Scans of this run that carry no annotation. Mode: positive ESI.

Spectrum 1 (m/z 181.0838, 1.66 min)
mz: 56.9475 77.0404 97.9705 105.0344 106.0372 113.9659 132.9601
Relative: 0.052 0.078 0.127 1.000 0.129 0.061 0.051

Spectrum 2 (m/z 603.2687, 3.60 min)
mz: 227.0597 228.0631 245.0702 246.0749 263.0811 264.0842 265.0820 281.0911 415.1646 416.1684 417.1705 433.1768
Relative: 0.174 0.024 0.385 0.044 0.569 0.070 0.014 0.030 1.000 0.215 0.045 0.049

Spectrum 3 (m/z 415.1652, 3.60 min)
mz: 153.0223 171.0336 189.0461 209.0497 227.0599 228.0627 245.0710 246.0744 247.0720 263.0810 264.0842 281.0927 413.2492 415.1626
Relative: 0.034 0.041 0.043 0.135 0.570 0.065 1.000 0.090 0.024 0.681 0.069 0.054 0.025 0.054

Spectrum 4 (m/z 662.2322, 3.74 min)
mz: 221.0968 225.0908 249.0917 253.0865 267.1024 268.1062 277.0861 285.1131 295.0973 296.1007 297.1032 313.1072 314.1112
Relative: 0.010 0.012 0.043 0.020 0.218 0.038 0.020 0.029 1.000 0.184 0.024 0.103 0.019

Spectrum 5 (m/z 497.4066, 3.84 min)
mz: 86.0979 114.0922 123.0439 140.1461 199.1809 200.1931 216.2087 350.2685 384.3157 438.3741 439.3571 495.2623 495.2953 497.4067
Relative: 0.033 0.111 0.015 0.066 0.225 0.017 0.043 0.021 0.022 0.058 0.084 0.020 0.017 1.000

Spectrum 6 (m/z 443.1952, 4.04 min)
mz: 84.0824 160.0979 223.0640 241.0753 242.0755 259.0862 260.0899 266.1771 277.0967 278.1015 295.1077 302.1968 303.1971 443.1942
Relative: 0.041 0.111 0.097 0.530 0.073 0.833 0.117 0.046 1.000 0.079 0.079 0.149 0.078 0.102

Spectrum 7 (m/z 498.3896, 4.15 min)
mz: 114.0908 133.0660 199.1807 235.0955 237.0940 253.1007 297.1142 313.1327 373.2109 439.3600 495.2910 496.2338 496.2923 498.3916
Relative: 0.161 0.072 0.188 0.065 0.078 0.122 0.079 0.080 0.149 0.083 0.080 0.071 0.125 1.000

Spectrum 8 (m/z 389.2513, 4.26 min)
mz: 79.0522 97.0649 131.0877 149.0568 286.0778 387.2394 389.2508
Relative: 0.035 0.068 0.038 0.048 0.037 0.123 1.000

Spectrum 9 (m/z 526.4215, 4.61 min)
mz: 95.0875 114.0933 140.1441 199.1811 216.2063 237.1061 315.0540 331.0814 332.0823 333.0883 467.3869 523.3097 524.3616 526.4226
Relative: 0.031 0.071 0.034 0.073 0.034 0.034 0.044 0.722 0.141 0.032 0.069 0.033 0.053 1.000

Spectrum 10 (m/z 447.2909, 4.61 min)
mz: 121.1037 133.0636 133.1035 135.1157 136.0624 137.0475 137.0980 147.0451 169.0962 193.1233 238.0879 269.1100 445.2260 447.2936
Relative: 0.053 0.048 0.054 0.057 0.190 0.059 0.043 0.068 0.046 0.040 0.043 0.047 0.046 1.000

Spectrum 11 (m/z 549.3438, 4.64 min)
mz: 121.1018 137.0604 193.0840 261.1086 299.1756 300.1837 301.1880 424.2588 425.2675 426.2740 546.3453 547.2847 547.3319 549.3461
Relative: 0.026 0.022 0.031 0.032 0.439 1.000 0.190 0.108 0.162 0.087 0.021 0.023 0.065 0.345

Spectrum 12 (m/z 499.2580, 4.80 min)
mz: 231.0906 251.0965 267.1210 269.1068 270.1100 273.1078 287.1183 288.1208 305.1281 306.1316 307.1321 323.1386 404.2776 499.2577
Relative: 0.038 0.055 0.032 0.364 0.045 0.032 0.645 0.099 1.000 0.134 0.034 0.106 0.025 0.107

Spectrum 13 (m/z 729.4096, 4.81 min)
mz: 181.0885 253.1434 269.1073 287.1173 295.1607 305.1291 306.1343 309.1232 323.1359 499.2584 500.2638 501.2577 503.2459 517.2727
Relative: 0.030 0.034 0.110 0.204 0.030 0.479 0.082 0.032 0.107 1.000 0.276 0.079 0.033 0.052

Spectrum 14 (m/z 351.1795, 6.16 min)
mz: 149.0129 197.0654 223.0903 235.0917 293.1367 297.0408 298.0398 349.2420 351.1801
Relative: 0.059 0.054 0.060 0.109 0.199 1.000 0.123 0.069 0.058

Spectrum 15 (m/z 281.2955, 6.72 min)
mz: 79.0566 81.0723 97.0760 109.1039 133.1015 139.0083 153.0230 161.0962 172.9544 183.1168 281.2969
Relative: 0.043 0.044 0.109 0.042 0.060 0.038 0.063 0.038 0.039 0.040 1.000

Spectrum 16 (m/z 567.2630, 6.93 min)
mz: 138.0661 165.0510 209.0779 237.1125 267.0863 267.1258 495.2836 506.2449 523.2767 524.2643 531.2578 539.2631 565.2442 567.2610
Relative: 0.053 0.046 0.066 0.128 0.046 0.063 0.055 0.049 0.136 0.045 0.047 0.106 0.521 1.000

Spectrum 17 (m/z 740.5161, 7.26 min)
mz: 137.0609 173.1306 211.0907 215.1392 237.1084 283.1179 321.2390 327.1420 345.2413 367.1750 377.2722 395.2904 397.1823 737.5084
Relative: 0.108 0.061 0.073 1.000 0.068 0.069 0.073 0.068 0.064 0.062 0.078 0.073 0.063 0.102

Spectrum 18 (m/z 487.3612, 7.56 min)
mz: 91.0565 123.0413 133.1017 134.1066 137.0595 181.0837 195.0971 197.0765 209.0756 237.1085 487.3615
Relative: 0.068 0.214 0.149 0.079 0.054 0.082 0.044 0.097 0.064 0.083 1.000

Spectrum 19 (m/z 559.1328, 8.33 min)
mz: 123.0426 137.0589 181.0830 195.0966 197.0778 211.0973 223.0936 237.1107 253.1380 255.1276 295.1492 301.2088 557.2882 559.1304
Relative: 0.123 0.075 0.095 0.136 0.103 0.091 0.060 0.095 0.063 0.058 0.090 0.110 0.137 1.000

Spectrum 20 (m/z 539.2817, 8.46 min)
mz: 123.0423 137.0567 179.0659 181.0863 193.0849 200.9541 221.1176 237.1104 251.1278 295.1522 351.1772 509.2859 536.2680 537.2870
Relative: 0.161 0.120 0.134 0.152 0.122 0.086 0.104 0.160 0.106 0.157 0.109 0.086 0.107 1.000

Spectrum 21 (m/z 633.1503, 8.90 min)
mz: 123.0447 137.0561 181.0840 195.0992 197.0793 237.1128 253.1408 255.1199 295.1136 309.1656 325.1640 329.1591 631.3318 633.1492
Relative: 0.041 0.091 0.101 0.084 0.052 0.070 0.058 0.063 0.050 0.050 0.044 0.044 0.081 1.000

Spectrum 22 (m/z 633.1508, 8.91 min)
mz: 123.0436 137.0570 165.0543 181.0820 251.1278 253.1420 295.1558 311.1444 325.1469 329.1567 351.1795 367.1750 501.2578 633.1523
Relative: 0.154 0.067 0.078 0.082 0.064 0.062 0.098 0.121 0.060 0.084 0.090 0.069 0.065 1.000

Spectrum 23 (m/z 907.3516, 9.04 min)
mz: 163.0718 193.0867 197.0807 237.1118 251.1247 295.1112 323.1490 339.1742 385.1804 427.2259 907.3531
Relative: 0.048 0.049 0.056 0.049 0.099 0.054 0.068 0.062 0.074 0.050 1.000

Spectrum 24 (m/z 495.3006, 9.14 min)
mz: 121.0636 123.0414 137.0571 179.1057 181.0835 193.0844 195.0998 223.0921 237.1086 251.1234 295.1478 325.1581 437.2151 495.3004
Relative: 0.046 0.116 0.043 0.061 0.051 0.053 0.060 0.045 0.117 0.049 0.051 0.065 0.040 1.000

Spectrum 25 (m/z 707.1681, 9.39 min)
mz: 179.0695 197.0798 209.0804 237.1117 255.1199 267.1228 295.1482 299.0654 323.1466 329.1544 367.1656 369.1878 705.3833 707.1700
Relative: 0.046 0.053 0.039 0.079 0.038 0.031 0.029 0.036 0.032 0.041 0.032 0.039 0.030 1.000

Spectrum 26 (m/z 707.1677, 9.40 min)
mz: 123.0415 137.0575 181.0827 195.0984 197.0786 209.0798 237.1102 255.1168 277.1401 295.1494 311.1432 369.1858 381.1862 707.1675
Relative: 0.096 0.057 0.041 0.072 0.049 0.047 0.049 0.036 0.039 0.055 0.045 0.043 0.045 1.000

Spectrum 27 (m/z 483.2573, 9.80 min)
mz: 123.0426 137.0585 179.0685 181.0847 193.0823 195.0993 223.0959 235.1290 237.1094 293.1353 295.1509 353.1921 481.2749 483.2563
Relative: 0.636 0.198 0.342 0.438 0.270 0.338 0.285 0.265 1.000 0.215 0.611 0.237 0.254 0.258

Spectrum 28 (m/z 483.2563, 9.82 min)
mz: 121.0624 123.0423 137.0595 179.0683 181.0843 193.0840 195.1017 223.0952 235.1312 237.1099 295.1533 353.1950 481.2430 483.2589
Relative: 0.286 0.667 0.340 0.435 0.436 0.277 0.284 0.232 0.271 1.000 0.679 0.246 0.336 0.258

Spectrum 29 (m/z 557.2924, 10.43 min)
mz: 123.0434 137.0573 163.0742 179.0676 181.0836 193.0849 195.1007 197.0789 237.1092 251.1237 295.1515 311.1469 555.3083 557.2999
Relative: 1.000 0.481 0.308 0.365 0.660 0.300 0.763 0.397 0.896 0.354 0.521 0.513 0.326 0.298

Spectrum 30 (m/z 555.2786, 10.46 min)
mz: 123.0427 137.0570 181.0845 193.0846 195.1014 197.0802 209.0806 237.1109 251.1226 267.1211 293.1362 295.1509 311.1452 553.2913
Relative: 0.603 0.283 0.362 0.279 0.300 0.370 0.399 1.000 0.330 0.264 0.310 0.654 0.270 0.254

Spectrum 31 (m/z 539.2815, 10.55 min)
mz: 123.0435 177.0886 179.0687 181.0832 195.1001 209.0793 223.0962 235.1301 237.1098 251.1268 282.2825 295.1517 311.1446 353.1948
Relative: 0.676 0.385 0.368 0.556 0.624 0.363 0.324 0.430 1.000 0.469 0.320 0.953 0.332 0.332

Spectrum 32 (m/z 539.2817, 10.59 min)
mz: 123.0431 179.0698 181.0833 193.0842 195.1006 209.0797 235.1313 237.1096 251.1256 279.1204 282.2779 295.1517 537.2712 539.2846
Relative: 0.564 0.374 0.527 0.353 0.479 0.396 0.346 1.000 0.456 0.249 0.247 0.640 0.293 0.404

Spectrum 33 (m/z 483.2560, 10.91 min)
mz: 123.0427 137.0574 177.0909 179.0689 181.0845 193.0851 195.0995 209.0770 223.0944 235.1317 237.1098 251.1272 295.1526 481.2367
Relative: 0.512 0.203 0.207 0.419 0.439 0.220 0.607 0.274 0.258 0.213 1.000 0.251 0.575 0.347

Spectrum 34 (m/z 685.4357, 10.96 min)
mz: 123.0416 181.0837 195.1019 197.0783 209.0779 226.9504 237.1098 251.1259 255.1208 295.1516 311.1461 323.1454 369.1903 685.4364
Relative: 0.041 0.039 0.023 0.031 0.025 0.027 0.037 0.021 0.032 0.038 0.021 0.021 0.022 1.000

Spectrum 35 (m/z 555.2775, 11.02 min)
mz: 123.0426 137.0577 179.0692 181.0846 193.0840 195.0991 197.0786 209.0795 226.9528 237.1109 251.1266 295.1525 311.1458 553.2977
Relative: 0.773 0.340 0.395 0.709 0.364 0.667 0.365 0.414 0.354 1.000 0.333 0.570 0.398 0.302

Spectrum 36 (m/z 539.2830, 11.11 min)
mz: 123.0425 137.0594 179.0702 181.0840 193.0824 195.0974 221.1152 223.0960 235.1316 237.1106 251.1272 295.1518 351.1803 539.2812
Relative: 0.689 0.375 0.301 0.522 0.222 0.379 0.231 0.408 0.292 1.000 0.337 0.672 0.234 0.233

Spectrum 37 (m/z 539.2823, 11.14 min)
mz: 123.0418 137.0572 179.0699 181.0834 193.0854 195.1021 235.1336 237.1104 251.1283 282.2807 295.1519 351.1803 537.2925 539.2831
Relative: 0.657 0.441 0.312 0.483 0.339 0.309 0.365 1.000 0.276 0.278 0.554 0.297 0.246 0.257

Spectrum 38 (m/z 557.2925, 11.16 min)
mz: 123.0432 137.0569 177.0895 179.0699 181.0847 193.0840 195.0990 209.0802 226.9520 237.1103 295.1525 311.1475 555.2786 557.2911
Relative: 1.000 0.395 0.288 0.320 0.464 0.333 0.371 0.384 0.343 0.979 0.656 0.363 0.284 0.406

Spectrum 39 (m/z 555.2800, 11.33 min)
mz: 123.0427 137.0573 179.0690 181.0845 193.0820 195.1006 197.0788 226.9526 235.1300 237.1100 251.1237 295.1522 311.1459 553.2863
Relative: 0.715 0.345 0.246 0.570 0.285 0.412 0.270 0.246 0.275 1.000 0.392 0.459 0.358 0.262

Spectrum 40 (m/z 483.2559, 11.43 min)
mz: 123.0423 179.0686 181.0841 195.0997 209.0791 223.0943 237.1107 251.1272 293.1376 295.1506 351.1769 353.1967 481.2722 483.2568
Relative: 0.512 0.469 0.460 0.404 0.221 0.223 1.000 0.310 0.226 0.592 0.231 0.215 0.275 0.322

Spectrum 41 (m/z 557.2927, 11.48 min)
mz: 123.0432 137.0581 158.9657 179.0688 181.0853 195.1003 197.0793 223.0943 226.9545 235.1317 237.1105 295.1536 311.1470 555.3099
Relative: 1.000 0.531 0.343 0.379 0.635 0.576 0.439 0.370 0.398 0.300 0.909 0.473 0.292 0.296

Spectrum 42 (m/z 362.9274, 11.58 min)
mz: 90.9785 123.0408 158.9645 179.0710 191.0691 193.0831 226.9490 237.1116 277.1418 295.1150 305.1399 307.1517 361.1504 361.2292
Relative: 1.000 0.134 0.742 0.176 0.250 0.298 0.262 0.308 0.134 0.213 0.174 0.253 0.209 0.155

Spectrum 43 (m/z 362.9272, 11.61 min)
mz: 90.9781 121.0645 123.0420 158.9642 179.0698 191.0664 193.0849 226.9517 237.1093 275.1641 295.1154 305.1367 307.1570 361.1595
Relative: 1.000 0.140 0.265 0.774 0.224 0.122 0.227 0.300 0.376 0.124 0.134 0.211 0.182 0.132

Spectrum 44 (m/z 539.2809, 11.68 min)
mz: 123.0423 181.0842 193.0839 195.0987 209.0764 223.0965 235.1315 237.1096 251.1252 282.2794 293.1371 295.1514 537.2599 539.2817
Relative: 0.589 0.698 0.324 0.574 0.292 0.284 0.399 1.000 0.296 0.520 0.315 0.465 0.372 0.450

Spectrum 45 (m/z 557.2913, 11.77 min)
mz: 123.0433 137.0566 179.0681 181.0845 193.0844 195.0992 197.0797 223.0947 226.9520 237.1097 251.1243 293.1348 295.1506 555.2803
Relative: 0.735 0.367 0.487 0.868 0.292 0.413 0.443 0.333 0.397 1.000 0.326 0.287 0.590 0.384

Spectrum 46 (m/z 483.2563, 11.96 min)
mz: 123.0426 137.0568 177.0900 179.0694 181.0844 193.0845 195.0994 223.0955 237.1102 251.1262 295.1512 351.1782 481.2717 483.2567
Relative: 0.510 0.256 0.233 0.355 0.559 0.276 0.490 0.315 1.000 0.354 0.631 0.245 0.251 0.307

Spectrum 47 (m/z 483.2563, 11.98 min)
mz: 123.0431 137.0576 179.0689 181.0832 193.0824 195.0990 235.1324 237.1104 238.1111 293.1374 295.1530 481.2434 481.2698 483.2551
Relative: 0.414 0.250 0.543 0.350 0.271 0.515 0.254 1.000 0.223 0.307 0.484 0.209 0.209 0.365

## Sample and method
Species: Ceratotherium simum simum
Mass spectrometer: maXis
Study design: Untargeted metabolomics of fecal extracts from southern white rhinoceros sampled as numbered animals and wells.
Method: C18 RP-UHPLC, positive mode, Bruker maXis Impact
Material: feces
Extract: methanol
Data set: SD Zoo - TheWilds - Maxis
Keywords: Rhino, fecal
